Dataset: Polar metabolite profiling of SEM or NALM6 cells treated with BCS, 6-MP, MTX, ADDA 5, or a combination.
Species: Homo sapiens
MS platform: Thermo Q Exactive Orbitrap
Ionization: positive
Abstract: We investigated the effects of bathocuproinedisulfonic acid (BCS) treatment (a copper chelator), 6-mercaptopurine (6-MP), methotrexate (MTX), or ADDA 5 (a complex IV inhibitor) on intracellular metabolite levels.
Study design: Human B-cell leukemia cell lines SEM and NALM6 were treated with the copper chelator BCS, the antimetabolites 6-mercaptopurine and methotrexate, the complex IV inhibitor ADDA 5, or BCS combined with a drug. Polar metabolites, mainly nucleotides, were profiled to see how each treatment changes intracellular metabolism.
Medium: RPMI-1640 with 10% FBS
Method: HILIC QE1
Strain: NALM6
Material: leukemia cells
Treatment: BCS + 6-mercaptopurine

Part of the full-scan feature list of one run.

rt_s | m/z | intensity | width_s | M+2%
164 | 451.026 | 6.6e5 | 27 | -
164 | 224.102 | 6.4e5 | 46 | -
164 | 107.060 | 6.0e5 | 11 | -
164 | 127.086 | 4.1e5 | 14 | -
164 | 438.220 | 3.5e5 | 22 | -
164 | 780.588 | 2.1e5 | 14 | -
164 | 163.086 | 1.7e5 | 11 | -
165 | 524.097 | 9.4e5 | 27 | -
165 | 194.092 | 8.6e5 | 30 | -
165 | 151.050 | 8.0e5 | 14 | -
165 | 196.108 | 7.5e5 | 34 | -
165 | 138.091 | 6.5e5 | 11 | -
165 | 721.506 | 6.2e5 | 18 | -
165 | 518.256 | 6.0e5 | 24 | -
165 | 280.129 | 5.8e5 | 21 | -
165 | 420.331 | 5.2e5 | 98 | -
165 | 506.257 | 5.1e5 | 21 | -
165 | 130.086 | 5.1e5 | 13 | -
165 | 126.102 | 4.8e5 | 21 | -
165 | 659.074 | 4.8e5 | 22 | -
165 | 109.076 | 4.0e5 | 18 | -
165 | 112.087 | 3.8e5 | 22 | -
165 | 295.140 | 3.6e5 | 34 | -
165 | 158.081 | 3.4e5 | 27 | -
165 | 467.123 | 3.3e5 | 16 | -
165 | 351.166 | 3.0e5 | 13 | -
165 | 323.033 | 3.0e5 | 16 | -
165 | 356.167 | 2.9e5 | 16 | -
165 | 522.026 | 2.8e5 | 26 | -
165 | 241.118 | 2.7e5 | 16 | -
165 | 104.070 | 2.5e5 | 27 | -
165 | 117.066 | 2.1e5 | 22 | -
165 | 188.082 | 2.0e5 | 21 | -
165 | 133.086 | 1.8e5 | 6 | -
167 | 229.070 | 8.4e5 | 11 | -
167 | 281.113 | 5.3e5 | 40 | -
167 | 468.107 | 4.6e5 | 26 | -
167 | 435.219 | 4.6e5 | 42 | -
167 | 219.124 | 4.1e5 | 11 | -
167 | 89.060 | 4.0e5 | 18 | -
167 | 207.076 | 3.9e5 | 29 | -
167 | 332.331 | 3.6e5 | 18 | -
167 | 364.059 | 3.5e5 | 16 | -
167 | 298.139 | 3.4e5 | 30 | -
167 | 140.034 | 2.8e5 | 24 | -
167 | 631.079 | 2.4e5 | 22 | -
167 | 229.199 | 2.4e5 | 43 | -
167 | 240.098 | 1.8e5 | 10 | -
169 | 182.092 | 5.7e5 | 21 | -
169 | 349.096 | 4.5e5 | 29 | -
169 | 226.070 | 4.4e5 | 19 | -
169 | 208.154 | 4.4e5 | 14 | -
169 | 444.379 | 3.4e5 | 48 | -
169 | 112.075 | 2.8e5 | 29 | -
169 | 238.089 | 2.7e5 | 19 | -
169 | 424.135 | 2.7e5 | 30 | -
169 | 492.014 | 2.7e5 | 22 | -
169 | 254.113 | 2.4e5 | 43 | -
169 | 507.118 | 2.2e5 | 14 | -
169 | 252.097 | 2.0e5 | 19 | -
170 | 172.152 | 2.6e5 | 46 | -
172 | 170.044 | 7.5e5 | 18 | -
172 | 299.087 | 6.7e5 | 26 | -
172 | 270.096 | 4.2e5 | 14 | -
172 | 307.038 | 3.8e5 | 16 | -
172 | 363.166 | 3.0e5 | 11 | -
172 | 498.879 | 2.7e5 | 19 | -
172 | 239.138 | 2.3e5 | 24 | -
172 | 110.060 | 1.9e5 | 8 | -
173 | 418.070 | 9.8e5 | 21 | -
173 | 95.060 | 8.8e5 | 11 | -
173 | 324.064 | 6.9e5 | 29 | -
173 | 154.097 | 5.8e5 | 13 | -
173 | 188.055 | 4.3e5 | 14 | -
173 | 203.081 | 3.4e5 | 13 | -
173 | 208.071 | 2.4e5 | 24 | -
173 | 206.066 | 2.3e5 | 11 | -
173 | 134.081 | 1.9e5 | 13 | -
173 | 207.124 | 1.9e5 | 10 | -
175 | 243.097 | 9.4e5 | 22 | -
175 | 327.118 | 8.3e5 | 26 | -
175 | 371.108 | 8.0e5 | 24 | -
175 | 411.096 | 7.1e5 | 26 | -
175 | 352.113 | 5.6e5 | 43 | -
175 | 355.063 | 3.9e5 | 11 | -
175 | 354.074 | 3.3e5 | 16 | -
175 | 210.087 | 3.2e5 | 29 | -
175 | 337.113 | 3.1e5 | 40 | -
175 | 313.150 | 2.9e5 | 16 | -
175 | 329.133 | 2.6e5 | 18 | -
175 | 190.061 | 2.5e5 | 10 | -
175 | 180.065 | 2.5e5 | 18 | -
175 | 465.075 | 2.0e5 | 13 | -
178 | 124.093 | 7.9e5 | 14 | -
180 | 152.082 | 6.7e5 | 21 | -
180 | 234.133 | 5.3e5 | 26 | -
180 | 374.127 | 5.2e5 | 24 | -
180 | 235.068 | 4.7e5 | 21 | -
180 | 255.108 | 4.7e5 | 16 | -
180 | 311.123 | 4.1e5 | 13 | -
